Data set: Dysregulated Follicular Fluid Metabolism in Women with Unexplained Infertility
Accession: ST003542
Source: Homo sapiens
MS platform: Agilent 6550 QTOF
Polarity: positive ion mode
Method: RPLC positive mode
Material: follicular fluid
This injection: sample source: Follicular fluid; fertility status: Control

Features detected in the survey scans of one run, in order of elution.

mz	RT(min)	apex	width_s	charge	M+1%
935.782	12.03	2.0e3	18	-	-
998.802	12.03	1.6e3	15	-	-
841.703	12.08	9.2e3	52	-	-
147.114	12.08	7.7e3	39	-	-
243.207	12.08	7.5e3	36	-	-
942.834	12.08	7.2e3	25	1	68
115.052	12.08	5.5e3	55	-	-
944.848	12.08	5.4e3	21	1	55
149.130	12.08	4.2e3	42	-	-
229.191	12.08	3.2e3	37	-	-
233.223	12.08	2.9e3	33	-	-
832.701	12.08	2.7e3	81	-	-
145.099	12.08	2.4e3	33	-	-
397.377	12.08	2.3e3	21	-	-
966.835	12.08	2.3e3	11	1	74
117.069	12.08	2.1e3	48	-	-
119.084	12.12	1.1e4	108	-	-
105.068	12.12	7.7e3	52	-	-
175.145	12.12	6.5e3	39	-	-
697.577	12.12	5.2e3	36	1	41
984.879	12.12	4.7e3	15	-	-
259.238	12.12	3.6e3	39	-	-
986.896	12.12	3.0e3	12	-	-
133.099	12.12	2.9e3	43	-	-
201.160	12.12	2.7e3	26	-	-
109.100	12.12	2.3e3	33	-	-
687.539	12.16	2.1e3	34	-	-
823.654	12.22	1.4e4	44	-	-
704.624	12.22	1.4e4	67	1	55
282.275	12.22	8.6e3	284	-	-
870.683	12.22	4.3e3	60	1	55
314.228	12.22	2.7e3	266	-	-
728.624	12.22	2.0e3	22	-	-
692.624	12.28	1.2e4	70	1	53
432.233	12.28	1.1e4	111	1	27
416.210	12.28	5.3e3	115	-	-
304.296	12.28	3.7e3	259	-	-
883.725	12.28	3.6e3	53	-	-
622.607	12.28	2.9e3	89	-	-
400.336	12.28	2.4e3	160	-	-
